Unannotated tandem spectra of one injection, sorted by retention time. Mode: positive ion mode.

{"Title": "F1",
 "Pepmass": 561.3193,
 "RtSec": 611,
 "peak_list": [[90.053, 6.6], [166.091, 7.5], [310.307, 11.7], [310.344, 8.4], [347.325, 7.5], [457.281, 6.6], [513.379, 11.5], [515.319, 26.5], [558.386, 10.0], [559.375, 84.3], [559.467, 10.0], [559.510, 18.8], [559.773, 8.6], [561.324, 100.0]]}

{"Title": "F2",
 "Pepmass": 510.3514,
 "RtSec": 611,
 "peak_list": [[83.083, 6.2], [84.044, 11.3], [90.975, 6.4], [133.090, 8.5], [253.046, 7.5], [259.101, 8.8], [280.251, 7.7], [282.275, 7.2], [283.173, 7.2], [376.213, 7.2], [417.185, 7.7], [508.471, 8.5], [508.533, 14.4], [508.580, 100.0]]}

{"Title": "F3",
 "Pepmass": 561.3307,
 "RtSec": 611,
 "peak_list": [[115.060, 7.9], [145.091, 6.5], [190.095, 6.6], [309.343, 6.3], [432.998, 7.9], [457.269, 6.1], [516.510, 6.8], [521.007, 6.1], [543.172, 6.3], [558.377, 12.2], [558.451, 7.0], [559.377, 83.6], [559.517, 28.3], [561.325, 100.0]]}

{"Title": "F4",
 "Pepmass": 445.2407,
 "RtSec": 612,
 "peak_list": [[95.082, 6.2], [177.109, 8.2], [226.036, 6.2], [341.185, 4.8], [354.236, 6.5], [389.060, 4.5], [399.236, 17.0], [400.246, 11.3], [442.346, 11.6], [443.265, 16.1], [443.293, 13.6], [445.241, 100.0]]}

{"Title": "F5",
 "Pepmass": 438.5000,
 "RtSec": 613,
 "peak_list": [[98.983, 33.7], [100.991, 3.7], [116.997, 3.1], [135.120, 3.7], [200.949, 3.0], [203.130, 2.5], [214.251, 4.1], [282.733, 2.9], [302.351, 2.5], [314.216, 3.4], [315.240, 3.4], [392.314, 3.5], [414.368, 3.0], [438.504, 100.0]]}

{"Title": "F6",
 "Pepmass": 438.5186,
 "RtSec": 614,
 "peak_list": [[87.044, 32.4], [98.983, 100.0], [109.100, 11.6], [242.284, 13.3], [268.182, 13.3], [270.326, 11.6], [281.129, 26.0], [291.228, 11.0], [381.248, 12.1], [398.975, 12.1], [411.365, 13.3], [421.343, 9.8], [436.976, 12.1]]}

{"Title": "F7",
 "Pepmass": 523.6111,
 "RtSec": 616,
 "peak_list": [[87.045, 78.3], [98.984, 100.0], [243.116, 56.5], [268.301, 76.1], [270.314, 58.7], [311.292, 52.2], [396.031, 73.9], [406.217, 56.5], [485.002, 52.2], [490.956, 69.6], [504.999, 60.9], [507.425, 50.0], [520.587, 69.6], [521.576, 56.5]]}

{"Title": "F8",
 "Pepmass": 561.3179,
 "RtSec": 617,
 "peak_list": [[87.046, 11.3], [88.048, 7.2], [95.079, 7.5], [154.063, 7.9], [175.983, 7.2], [262.247, 6.7], [311.287, 6.0], [515.280, 6.7], [536.554, 6.2], [558.406, 6.5], [559.299, 8.2], [559.382, 100.0], [559.522, 28.4], [561.323, 94.2]]}

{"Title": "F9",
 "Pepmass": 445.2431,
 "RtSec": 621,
 "peak_list": [[97.103, 3.0], [248.066, 3.5], [250.050, 3.1], [257.159, 3.8], [308.162, 3.6], [327.201, 3.4], [341.179, 2.8], [343.207, 2.8], [363.248, 3.1], [399.236, 4.9], [443.258, 3.0], [443.301, 12.3], [443.341, 7.8], [445.244, 100.0]]}

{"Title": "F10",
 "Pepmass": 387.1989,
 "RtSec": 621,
 "peak_list": [[269.203, 4.7], [295.196, 6.1], [317.867, 5.3], [321.124, 5.7], [333.147, 5.7], [341.200, 16.8], [342.199, 3.4], [385.247, 16.2], [387.197, 100.0]]}

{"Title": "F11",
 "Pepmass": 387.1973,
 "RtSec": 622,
 "peak_list": [[177.107, 7.8], [211.061, 5.4], [223.058, 7.8], [235.177, 6.4], [267.100, 3.6], [296.334, 6.6], [300.150, 3.8], [318.089, 7.4], [341.198, 5.4], [341.241, 5.4], [344.756, 6.4], [385.268, 13.7], [385.298, 12.0], [387.197, 100.0]]}

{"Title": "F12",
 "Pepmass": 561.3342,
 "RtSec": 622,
 "peak_list": [[145.086, 6.1], [165.125, 7.5], [201.167, 7.0], [233.191, 8.4], [282.276, 12.2], [312.290, 6.3], [322.311, 6.3], [430.383, 9.7], [457.270, 7.0], [514.380, 6.1], [515.315, 25.4], [558.449, 7.7], [559.379, 100.0], [559.509, 20.9]]}

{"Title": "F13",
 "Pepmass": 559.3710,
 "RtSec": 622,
 "peak_list": [[87.044, 20.0], [202.106, 34.1], [224.069, 38.8], [312.300, 76.4], [396.983, 25.9], [407.339, 21.2], [516.311, 22.3], [538.267, 31.8], [538.523, 24.7], [556.358, 49.4], [556.427, 22.3], [557.366, 100.0]]}

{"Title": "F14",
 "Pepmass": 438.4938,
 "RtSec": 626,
 "peak_list": [[98.983, 100.0], [133.098, 21.6], [217.125, 20.9], [248.056, 16.5], [378.990, 15.8], [403.817, 24.5], [436.217, 24.5], [436.488, 18.0]]}

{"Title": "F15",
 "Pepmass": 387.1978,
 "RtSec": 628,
 "peak_list": [[201.108, 7.9], [268.997, 7.5], [304.992, 15.4], [341.200, 31.5], [344.984, 8.9], [357.175, 5.8], [371.234, 6.2], [385.261, 14.7], [385.296, 7.9], [385.361, 7.5], [387.196, 100.0]]}

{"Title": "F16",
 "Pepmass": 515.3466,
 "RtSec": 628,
 "peak_list": [[193.075, 5.2], [256.263, 5.2], [321.230, 5.7], [412.275, 4.0], [469.309, 6.9], [512.264, 5.7], [512.386, 10.7], [513.345, 8.2], [515.351, 100.0]]}

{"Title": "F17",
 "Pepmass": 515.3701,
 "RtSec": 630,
 "peak_list": [[101.057, 100.0], [142.936, 53.9], [287.145, 71.8], [309.020, 61.6], [309.113, 46.1], [469.323, 61.6], [487.353, 56.4], [506.602, 43.6], [512.383, 100.0], [512.984, 61.6]]}

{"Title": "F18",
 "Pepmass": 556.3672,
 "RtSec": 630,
 "peak_list": [[87.043, 100.0], [133.084, 23.5], [134.953, 22.1], [156.176, 25.0], [171.158, 37.5], [233.161, 22.1], [241.826, 22.1], [287.196, 25.0], [328.306, 22.8], [337.195, 26.5], [417.369, 22.1], [518.773, 50.7], [553.356, 39.7], [554.437, 56.6]]}

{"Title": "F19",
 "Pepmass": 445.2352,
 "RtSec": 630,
 "peak_list": [[165.093, 23.3], [305.216, 31.5], [341.208, 34.2], [378.992, 27.4], [399.245, 58.9], [433.971, 53.4], [442.982, 34.2], [443.297, 100.0]]}

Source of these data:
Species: Homo sapiens
Acquired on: maXis
Study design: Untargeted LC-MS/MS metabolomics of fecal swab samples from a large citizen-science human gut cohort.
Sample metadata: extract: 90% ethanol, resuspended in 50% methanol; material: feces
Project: AmericanGut3K dataset
Tags: Fecal
